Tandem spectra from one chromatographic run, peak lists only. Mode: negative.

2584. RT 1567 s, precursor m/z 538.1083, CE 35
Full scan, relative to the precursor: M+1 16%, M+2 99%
vs [above 60% of base peak]	470.1832 / 520.1788
s [25-60%]	341.1551 / 409.1706 / 452.1400 / 502.1629 / 504.1568
m [5-25%]	197.0924 / 254.1827 / 272.2414 / 323.1431 / 373.1274 / 375.1874 / 383.1322 / 395.1754 / 408.4034 / 426.2004 / 434.2587 / 437.1970 / 463.1664 / 484.1284 / 486.2845 / 519.2591
w [below 5%]	321.9102 / 433.1929 / 435.2405 / 458.2684 / 471.2515

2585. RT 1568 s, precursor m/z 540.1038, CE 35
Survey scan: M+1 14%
vs [above 60% of base peak]	470.1611 / 504.1517 / 522.1089
s [25-60%]	341.1443 / 375.1573 / 411.1375 / 452.1438
m [5-25%]	254.0547 / 272.1429 / 323.1226 / 324.0311 / 331.2642 / 342.2722 / 359.1790 / 383.1100 / 395.2531 / 410.2997 / 426.2441 / 439.2837 / 453.1722 / 460.2352 / 465.1743 / 471.2722 / 472.3146 / 486.2509 / 503.2787 / 505.1821 / 521.1731

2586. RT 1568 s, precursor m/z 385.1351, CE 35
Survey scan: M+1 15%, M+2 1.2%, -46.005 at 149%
vs [above 60% of base peak]	339.2544
m [5-25%]	223.1137

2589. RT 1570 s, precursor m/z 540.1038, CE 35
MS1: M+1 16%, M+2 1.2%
vs [above 60% of base peak]	470.2232 / 504.1247 / 522.1208
s [25-60%]	341.1870 / 375.0967 / 411.1470 / 452.1748 / 471.2123 / 486.1694 / 521.2271
m [5-25%]	197.1475 / 254.1476 / 272.1955 / 323.1467 / 324.0423 / 342.1946 / 383.1514 / 395.2407 / 410.1080 / 426.2237 / 435.2580 / 439.1902 / 442.3148 / 453.1816 / 460.2615 / 465.2170 / 472.1151 / 503.2475

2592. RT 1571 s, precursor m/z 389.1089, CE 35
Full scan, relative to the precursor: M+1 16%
vs [above 60% of base peak]	227.0436
m [5-25%]	119.0012 / 131.0380 / 142.9564 / 165.0555 / 196.9923 / 209.0656 / 343.1363 / 344.8813 / 347.2519
w [below 5%]	164.1725 / 168.1382 / 179.1593 / 182.0408 / 198.2047 / 204.9990 / 220.1827 / 224.8863 / 226.1125 / 233.0229 / 257.2288 / 315.2203 / 329.0322 / 341.2792 / 342.2443 / 346.3386 / 353.1977 / 359.3923

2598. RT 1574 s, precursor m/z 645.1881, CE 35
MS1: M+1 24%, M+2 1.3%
vs [above 60% of base peak]	585.2396
s [25-60%]	513.2723 / 567.1996
m [5-25%]	453.2848 / 603.2645
w [below 5%]	381.1608 / 435.2043 / 495.2647

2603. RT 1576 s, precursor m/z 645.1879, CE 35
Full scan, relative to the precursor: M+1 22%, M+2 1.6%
vs [above 60% of base peak]	585.2308
s [25-60%]	513.2760 / 567.2176
m [5-25%]	453.1850 / 603.3635
w [below 5%]	381.2340 / 435.3610 / 471.2162 / 535.1693 / 553.2545 / 613.1987

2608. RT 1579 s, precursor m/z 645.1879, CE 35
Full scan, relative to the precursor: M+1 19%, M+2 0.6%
vs [above 60% of base peak]	585.2081
s [25-60%]	513.2224 / 567.3029
m [5-25%]	453.1247 / 603.2896
w [below 5%]	381.2579 / 435.2383 / 535.0133 / 543.2933 / 613.1843

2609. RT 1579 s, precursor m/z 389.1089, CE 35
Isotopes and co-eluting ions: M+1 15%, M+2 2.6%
vs [above 60% of base peak]	227.0352
s [25-60%]	113.0615 / 118.9904 / 143.0187 / 209.0909 / 345.2467
m [5-25%]	148.9412 / 183.1202 / 340.9800 / 351.3255 / 371.3096
w [below 5%]	160.9244 / 178.1403 / 191.9510 / 197.0405 / 230.9926 / 285.0094 / 313.2723 / 327.3861 / 344.2774 / 370.3094

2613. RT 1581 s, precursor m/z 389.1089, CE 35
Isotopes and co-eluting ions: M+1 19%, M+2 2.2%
vs [above 60% of base peak]	227.0869
s [25-60%]	119.0275 / 209.0602
m [5-25%]	113.0372 / 130.8357 / 142.9059 / 182.1591 / 197.1130 / 343.2841 / 359.3638 / 371.2281 / 372.2899
w [below 5%]	125.1041 / 233.7661 / 237.2406 / 316.1659 / 321.2917 / 326.9029 / 342.4056 / 370.1473

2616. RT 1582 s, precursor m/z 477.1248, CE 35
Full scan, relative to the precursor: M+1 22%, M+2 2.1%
vs [above 60% of base peak]	337.1903
s [25-60%]	277.1599 / 319.0989 / 417.2044 / 431.0750 / 459.1601
m [5-25%]	156.9192 / 160.9753 / 174.9472 / 201.2059 / 215.1526 / 217.0885 / 251.0736 / 259.1091 / 287.0410 / 297.1421 / 300.9511 / 308.3245 / 355.3629 / 361.0023 / 386.3545 / 389.3116 / 415.2785 / 427.1971 / 429.1314 / 433.2617
w [below 5%]	387.2017 / 397.1692

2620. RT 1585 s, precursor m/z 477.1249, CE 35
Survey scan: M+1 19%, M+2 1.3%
vs [above 60% of base peak]	337.2054 / 459.3248
s [25-60%]	156.9756 / 174.9951 / 217.1133 / 277.0431
m [5-25%]	143.1517 / 160.9855 / 198.9402 / 201.1741 / 243.2759 / 251.1852 / 258.9474 / 269.0433 / 275.1527 / 283.1985 / 287.1724 / 296.9125 / 301.3176 / 319.1074 / 397.2183 / 417.1961 / 427.1236 / 429.2888 / 431.1888 / 432.9383 / 441.1916 / 445.0986

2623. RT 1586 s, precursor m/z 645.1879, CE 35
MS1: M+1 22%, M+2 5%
vs [above 60% of base peak]	586.3401
s [25-60%]	568.2808 / 585.3192
m [5-25%]	453.1641 / 454.2683 / 513.2664 / 514.2795 / 604.1794
w [below 5%]	321.3073 / 375.2226 / 434.9704 / 436.1183 / 512.5789 / 526.0483 / 543.3575 / 567.2886 / 614.2062 / 628.2144

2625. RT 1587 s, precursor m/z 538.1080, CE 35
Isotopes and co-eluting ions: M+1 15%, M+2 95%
vs [above 60% of base peak]	470.1562 / 520.2135
s [25-60%]	341.2465 / 409.0904 / 452.2456 / 502.0794
m [5-25%]	197.0170 / 254.0982 / 272.1439 / 323.1651 / 373.1137 / 375.2702 / 383.2584 / 408.1297 / 426.2949 / 437.1971 / 484.2004 / 486.1934 / 504.2191 / 519.4007
w [below 5%]	322.1693 / 391.2078 / 434.2430 / 440.2390 / 451.0257 / 458.2723 / 463.2491 / 471.1310

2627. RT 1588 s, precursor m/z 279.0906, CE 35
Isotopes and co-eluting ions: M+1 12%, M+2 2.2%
vs [above 60% of base peak]	100.8997 / 261.0906
s [25-60%]	158.9655
m [5-25%]	85.1091 / 99.0228 / 113.0428 / 114.9130 / 117.0024 / 125.0599 / 133.0909 / 143.0200 / 160.8150
w [below 5%]	86.9314 / 94.8569 / 96.9424 / 135.1241 / 153.0842 / 207.0542 / 219.0632 / 235.0081 / 243.1488 / 245.1251

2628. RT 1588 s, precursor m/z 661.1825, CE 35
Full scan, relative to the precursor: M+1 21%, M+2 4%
vs [above 60% of base peak]	471.1780 / 629.3022
s [25-60%]	585.2659 / 643.2482
m [5-25%]	453.1343 / 495.1741 / 513.0768 / 567.2003 / 601.1204 / 619.1378
w [below 5%]	535.1318 / 569.2292 / 584.6561 / 611.2454 / 617.1469

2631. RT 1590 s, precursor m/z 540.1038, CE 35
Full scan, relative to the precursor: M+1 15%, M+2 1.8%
vs [above 60% of base peak]	470.2316 / 504.0192 / 522.1066
s [25-60%]	341.1890 / 375.0588 / 411.0980 / 452.1699
m [5-25%]	197.1580 / 254.1219 / 272.2818 / 323.1825 / 324.2194 / 342.2354 / 359.1701 / 383.2245 / 395.1451 / 410.3342 / 426.3285 / 434.1074 / 435.1885 / 439.1907 / 453.1837 / 460.1461 / 465.1479 / 471.2213 / 486.1660 / 505.1784 / 521.1346

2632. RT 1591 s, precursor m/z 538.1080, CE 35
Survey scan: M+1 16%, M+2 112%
vs [above 60% of base peak]	470.2054 / 520.2380
s [25-60%]	341.1597 / 452.1982 / 502.1695 / 504.0469
m [5-25%]	197.0223 / 254.1731 / 272.2071 / 323.2436 / 373.1649 / 375.2105 / 383.2715 / 395.0757 / 409.2878 / 426.2861 / 437.1572 / 463.3016 / 471.2756 / 484.2010 / 486.1595 / 519.4067
w [below 5%]	178.9569 / 322.0251 / 357.2680 / 391.0677 / 442.1544 / 458.2267

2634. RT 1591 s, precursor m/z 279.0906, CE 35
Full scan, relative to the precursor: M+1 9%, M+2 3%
vs [above 60% of base peak]	101.0148 / 261.1457
s [25-60%]	133.0444 / 159.0644
m [5-25%]	84.9610 / 112.9879 / 114.9444 / 117.0115 / 125.1106 / 160.9918
w [below 5%]	95.0891 / 98.8565 / 119.0151 / 143.0198 / 219.1473 / 225.0078 / 233.1482 / 235.0461

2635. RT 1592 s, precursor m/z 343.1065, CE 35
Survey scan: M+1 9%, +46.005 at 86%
vs [above 60% of base peak]	279.2203
m [5-25%]	297.1080
w [below 5%]	249.1521 / 296.1012

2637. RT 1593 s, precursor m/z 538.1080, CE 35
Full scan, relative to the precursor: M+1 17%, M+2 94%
vs [above 60% of base peak]	470.1910 / 520.2487
s [25-60%]	341.2221 / 409.2017 / 452.2458 / 502.1924 / 504.2260
m [5-25%]	197.1377 / 254.1107 / 272.2206 / 322.0864 / 323.1937 / 373.2322 / 375.0402 / 383.2231 / 395.2625 / 408.1250 / 426.1296 / 434.1261 / 437.2241 / 463.1543 / 471.2920 / 484.2278 / 486.1616 / 519.1108
w [below 5%]	288.1492 / 419.0244 / 458.2189

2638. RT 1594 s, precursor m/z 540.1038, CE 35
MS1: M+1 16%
vs [above 60% of base peak]	470.2363 / 504.2078 / 522.1199
s [25-60%]	341.0903 / 375.1482 / 411.1457 / 452.2222 / 521.0881
m [5-25%]	197.0941 / 254.2450 / 323.1104 / 324.1183 / 342.0512 / 383.1890 / 395.1485 / 410.1769 / 426.3159 / 435.1841 / 439.0645 / 442.0773 / 453.1998 / 460.0499 / 464.8794 / 471.1855 / 485.5168 / 486.2515 / 503.2009 / 505.1873

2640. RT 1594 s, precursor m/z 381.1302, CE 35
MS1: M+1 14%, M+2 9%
vs [above 60% of base peak]	261.1500
s [25-60%]	363.2165
m [5-25%]	201.0260 / 243.1595 / 273.1603
w [below 5%]	199.1438 / 219.1040 / 291.1720 / 319.1676 / 335.2373 / 337.1674

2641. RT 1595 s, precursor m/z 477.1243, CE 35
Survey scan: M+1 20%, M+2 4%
vs [above 60% of base peak]	337.1044 / 459.0663
s [25-60%]	277.0966 / 319.1086 / 417.2478
m [5-25%]	157.0411 / 171.0699 / 174.8660 / 192.8762 / 201.0457 / 217.1440 / 251.0783 / 275.1183 / 287.1934 / 293.2313 / 301.1842 / 315.0154 / 357.2995 / 359.2276 / 386.2779 / 387.0306 / 415.2180 / 427.2035 / 428.9976 / 431.1385 / 433.2012 / 441.1376 / 445.0274

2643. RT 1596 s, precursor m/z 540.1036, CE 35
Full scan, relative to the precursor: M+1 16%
vs [above 60% of base peak]	470.1669 / 522.1447
s [25-60%]	341.1408 / 375.1368 / 452.2076 / 504.1953
m [5-25%]	197.1103 / 254.0870 / 272.0900 / 323.0648 / 324.0674 / 342.2916 / 383.2025 / 395.1777 / 410.4277 / 411.2232 / 426.3342 / 439.2249 / 453.3162 / 460.3028 / 465.1963 / 471.2771 / 486.1407 / 503.0709 / 505.1312 / 521.0836
w [below 5%]	359.1965 / 442.1675

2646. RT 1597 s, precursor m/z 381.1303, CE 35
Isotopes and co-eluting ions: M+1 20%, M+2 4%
vs [above 60% of base peak]	261.1555
s [25-60%]	363.2368
m [5-25%]	201.1412 / 219.1627 / 243.1345 / 273.1323
w [below 5%]	199.1309 / 226.1661 / 291.2188 / 319.1700 / 335.1130 / 337.3024

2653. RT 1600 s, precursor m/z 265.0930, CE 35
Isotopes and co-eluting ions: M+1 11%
vs [above 60% of base peak]	103.0343
s [25-60%]	88.9618 / 101.0043 / 112.9467 / 143.0205 / 178.9980
m [5-25%]	84.9384 / 118.9927 / 125.0581 / 130.9730 / 144.9574 / 161.0493 / 174.8573 / 247.1935
w [below 5%]	86.9928 / 149.0564 / 204.7825 / 218.9341 / 221.0629

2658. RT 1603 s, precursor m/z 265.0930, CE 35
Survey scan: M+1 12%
vs [above 60% of base peak]	103.0324
s [25-60%]	100.9967 / 112.9373 / 118.9472 / 143.0374 / 179.0496
m [5-25%]	85.0323 / 89.0079 / 130.9558 / 145.0865 / 148.9933 / 160.9471 / 221.2226 / 247.1078
w [below 5%]	96.8863 / 116.8723 / 125.0571 / 175.1315 / 202.7813 / 205.0097 / 218.9691

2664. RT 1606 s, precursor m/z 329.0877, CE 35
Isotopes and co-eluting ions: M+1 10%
vs [above 60% of base peak]	148.9784 / 160.9803
s [25-60%]	113.0255 / 123.0902 / 285.1323
m [5-25%]	101.0375 / 105.1044 / 118.9746 / 125.0460 / 130.9491 / 143.0457 / 159.0007 / 178.9132 / 197.0646 / 269.3174 / 282.8231 / 314.1780
w [below 5%]	99.0429 / 167.0779 / 207.0318 / 212.0226 / 257.3140 / 300.8995 / 311.2628

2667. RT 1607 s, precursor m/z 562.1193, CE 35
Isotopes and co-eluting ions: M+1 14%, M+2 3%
vs [above 60% of base peak]	336.2076
s [25-60%]	378.1791
m [5-25%]	207.0686 / 305.0964
w [below 5%]	164.0009 / 224.9022 / 408.2660 / 451.2372 / 526.1846 / 544.2177

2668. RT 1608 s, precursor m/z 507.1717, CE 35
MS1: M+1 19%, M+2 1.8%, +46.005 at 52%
vs [above 60% of base peak]	293.2139 / 459.1450 / 489.1466
m [5-25%]	233.0694 / 471.3157
w [below 5%]	191.0695 / 195.0828 / 299.0487 / 387.0871 / 463.2486

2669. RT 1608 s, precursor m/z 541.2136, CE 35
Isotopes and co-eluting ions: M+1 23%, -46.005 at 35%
vs [above 60% of base peak]	495.1694
m [5-25%]	453.2849 / 471.3294 / 505.1589 / 523.0775
w [below 5%]	341.3807 / 342.2731 / 376.1832 / 384.2702 / 396.2917 / 412.0213 / 427.2063 / 457.2339 / 466.1704 / 487.0638

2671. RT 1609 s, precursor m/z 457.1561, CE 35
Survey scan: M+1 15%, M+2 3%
vs [above 60% of base peak]	439.2441
s [25-60%]	160.9921 / 281.1422 / 397.1534 / 411.1703
m [5-25%]	175.0282 / 295.1899 / 341.4027 / 343.2606 / 365.2373 / 369.0858 / 385.0388 / 395.3425 / 413.3949
w [below 5%]	157.0591 / 158.8257 / 179.0237 / 243.2479 / 293.2518 / 336.1977 / 342.2471 / 370.1646 / 377.3128 / 389.0899 / 437.4441

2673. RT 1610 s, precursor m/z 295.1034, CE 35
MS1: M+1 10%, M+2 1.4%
vs [above 60% of base peak]	88.8932 / 113.0176 / 118.9506 / 142.9895 / 249.0985
s [25-60%]	100.9755 / 130.9273 / 178.8690
m [5-25%]	87.0022 / 124.9482 / 133.0671 / 148.9796 / 160.8969
w [below 5%]	94.9460 / 115.0928 / 169.9699 / 181.2090

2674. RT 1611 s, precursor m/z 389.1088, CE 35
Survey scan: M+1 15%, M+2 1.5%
vs [above 60% of base peak]	227.0847 / 260.1381
s [25-60%]	112.9464 / 118.9992 / 209.0934 / 345.2773 / 371.2323
m [5-25%]	130.9291 / 142.9836 / 148.9003 / 309.3828 / 327.2127 / 343.1761
w [below 5%]	129.9992 / 161.9502 / 167.1724 / 167.9600 / 174.0574 / 179.0569 / 197.1420 / 245.9221 / 257.8982 / 310.9984 / 315.2250 / 321.2600 / 326.3987 / 359.0237

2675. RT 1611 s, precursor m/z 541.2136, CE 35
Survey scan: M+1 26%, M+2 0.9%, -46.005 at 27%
vs [above 60% of base peak]	495.2581
m [5-25%]	471.1795 / 505.2974 / 523.2291
w [below 5%]	342.3055 / 376.2777 / 412.2290 / 453.1701 / 457.1151 / 487.1545 / 522.5661

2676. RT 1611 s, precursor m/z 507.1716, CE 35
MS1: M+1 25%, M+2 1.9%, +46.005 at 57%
vs [above 60% of base peak]	293.1812 / 459.1605 / 489.1800
s [25-60%]	471.2167
m [5-25%]	191.0779 / 232.9881
w [below 5%]	460.9563

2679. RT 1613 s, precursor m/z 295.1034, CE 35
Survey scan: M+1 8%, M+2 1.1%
vs [above 60% of base peak]	88.9673 / 100.9377 / 112.8643 / 118.9408 / 142.9815 / 249.1038
s [25-60%]	130.9732 / 160.8604 / 179.0387
m [5-25%]	86.9777 / 114.9832 / 125.0186 / 133.0877 / 148.8786 / 277.1564
w [below 5%]	85.0406 / 95.0082 / 181.1555

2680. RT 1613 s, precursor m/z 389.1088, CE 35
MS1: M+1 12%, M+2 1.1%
vs [above 60% of base peak]	113.0786 / 118.9868 / 227.1064
s [25-60%]	209.0141 / 260.1870 / 345.2019 / 371.2751
m [5-25%]	130.9682 / 143.0049 / 149.0644 / 160.9827 / 164.9543 / 168.0549 / 237.0938 / 343.2831
w [below 5%]	124.9731 / 128.0185 / 152.9699 / 183.0369 / 267.8751 / 282.9247 / 315.3669 / 321.2789 / 327.1635 / 342.1029 / 354.1855

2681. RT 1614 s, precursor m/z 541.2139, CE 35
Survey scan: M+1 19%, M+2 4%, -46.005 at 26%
vs [above 60% of base peak]	495.2739
m [5-25%]	471.3642 / 505.1208 / 523.2521
w [below 5%]	412.1710 / 457.3238 / 487.0498 / 522.6451

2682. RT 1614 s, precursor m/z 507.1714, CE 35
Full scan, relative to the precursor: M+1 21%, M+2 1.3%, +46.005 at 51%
vs [above 60% of base peak]	293.0912 / 459.1132 / 489.2053
m [5-25%]	232.9864 / 471.1496
w [below 5%]	190.9827 / 195.1216 / 461.0959

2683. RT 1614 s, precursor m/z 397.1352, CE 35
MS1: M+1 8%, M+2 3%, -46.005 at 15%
vs [above 60% of base peak]	221.1513 / 379.2868
s [25-60%]	156.8322 / 175.0969 / 233.1804 / 337.1309 / 351.2791
m [5-25%]	113.0604 / 128.8531 / 161.0240 / 191.0094 / 235.1285 / 260.7357 / 263.2531 / 279.2218 / 321.2498 / 325.1136 / 335.1130 / 353.0811 / 361.1589
w [below 5%]	117.0611 / 217.1526 / 283.1874 / 293.1714 / 323.2070 / 339.1760 / 343.3054 / 367.1077

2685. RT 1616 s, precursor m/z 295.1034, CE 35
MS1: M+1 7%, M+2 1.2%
vs [above 60% of base peak]	88.9990 / 100.9420 / 113.0296 / 118.9814 / 143.0980
s [25-60%]	131.0070 / 161.0112 / 178.9514 / 249.1105
m [5-25%]	86.9428 / 125.0409 / 132.9389 / 148.9644
w [below 5%]	84.9651 / 94.9943 / 114.9509 / 169.9646 / 181.0482 / 250.9989

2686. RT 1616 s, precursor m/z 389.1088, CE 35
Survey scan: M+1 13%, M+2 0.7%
vs [above 60% of base peak]	118.9343 / 227.0937
s [25-60%]	113.0212 / 209.0014
m [5-25%]	125.0948 / 143.0740 / 149.0193 / 165.1493 / 178.9034 / 260.2486 / 303.9957 / 313.3106 / 342.2087 / 345.2825 / 352.9124 / 371.0079
w [below 5%]	167.9442 / 178.0158 / 180.8590 / 216.1231 / 281.1089 / 315.2767 / 326.2896 / 335.4084 / 343.0876 / 344.2839

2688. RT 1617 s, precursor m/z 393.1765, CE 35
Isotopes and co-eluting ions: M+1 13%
vs [above 60% of base peak]	347.2402
s [25-60%]	295.1909
m [5-25%]	178.8962 / 309.1729 / 345.3141 / 375.2425
w [below 5%]	273.3406 / 279.1752 / 303.1735 / 331.0654 / 332.8702

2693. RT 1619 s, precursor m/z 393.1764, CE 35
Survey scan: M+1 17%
vs [above 60% of base peak]	347.1835
s [25-60%]	295.2564
m [5-25%]	178.8690 / 268.7658 / 309.2209
w [below 5%]	160.9497 / 171.0609 / 291.0817 / 332.9975

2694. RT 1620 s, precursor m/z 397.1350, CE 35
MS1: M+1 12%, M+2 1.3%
vs [above 60% of base peak]	379.1413
s [25-60%]	221.0760 / 337.1475
m [5-25%]	113.0186 / 156.9671 / 161.0235 / 175.0325 / 233.0448 / 335.2392 / 336.1306 / 350.2122 / 351.0978 / 361.3538
w [below 5%]	129.1582 / 189.0942 / 216.1139 / 261.1741 / 279.0826 / 281.0381 / 353.2375 / 367.3171

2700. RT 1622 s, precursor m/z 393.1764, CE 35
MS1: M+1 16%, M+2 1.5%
vs [above 60% of base peak]	347.1217
s [25-60%]	295.2263
m [5-25%]	269.2281 / 279.1727 / 309.2972 / 333.0997 / 349.0571 / 374.9667
w [below 5%]	112.9709 / 139.1518 / 173.1273 / 213.0972 / 273.2985 / 278.0815 / 291.1577 / 321.1057 / 331.1628 / 363.3315

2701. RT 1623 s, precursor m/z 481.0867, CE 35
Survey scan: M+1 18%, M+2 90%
vs [above 60% of base peak]	369.1590 / 413.1454 / 437.1181
s [25-60%]	463.2296
m [5-25%]	197.0615 / 284.1843 / 323.2781 / 325.2620 / 350.9503 / 352.2093 / 357.1960 / 359.2565 / 395.2594 / 397.2540 / 401.0506 / 403.2493 / 419.1029 / 435.1887
w [below 5%]	153.0724 / 179.0428 / 240.1328 / 265.0094 / 266.1230 / 326.1954 / 367.1558 / 422.4901 / 445.1218

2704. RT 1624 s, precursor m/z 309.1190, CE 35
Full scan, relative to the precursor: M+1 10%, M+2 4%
vs [above 60% of base peak]	129.0816 / 147.0127 / 262.9650
s [25-60%]	100.9147 / 113.0204 / 118.9809 / 143.1068 / 146.1895 / 160.9793 / 178.9468 / 217.1743 / 245.2045 / 291.1950
m [5-25%]	88.9789 / 125.0508 / 130.9384 / 148.9885 / 201.1713 / 202.8531 / 243.2630 / 249.1436 / 254.2350 / 265.0579 / 267.2473 / 272.1819 / 273.2124
w [below 5%]	111.0102 / 289.9680

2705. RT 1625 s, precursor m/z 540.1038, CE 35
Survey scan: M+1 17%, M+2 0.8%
vs [above 60% of base peak]	470.2314 / 522.1094
s [25-60%]	341.1009 / 375.1458 / 452.2162 / 471.1981 / 486.0982 / 504.1332 / 521.0985
m [5-25%]	197.0498 / 254.0792 / 272.2020 / 323.1429 / 324.0256 / 342.2106 / 383.2264 / 395.2021 / 408.2690 / 410.1556 / 411.1548 / 426.3260 / 439.2253 / 441.9512 / 453.1339 / 460.1971 / 465.1484 / 503.3276 / 505.2042

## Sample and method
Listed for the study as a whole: Petroselinum crispum, blank sample
Mass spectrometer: LTQ-FT (Thermo Fisher Scientific)
Run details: treatment: greenhouse grown, 34S labeled; organism: Petroselinum crispum; cultivar: Paramount; tissue: shoot
Data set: LC-MS analysis of parsley
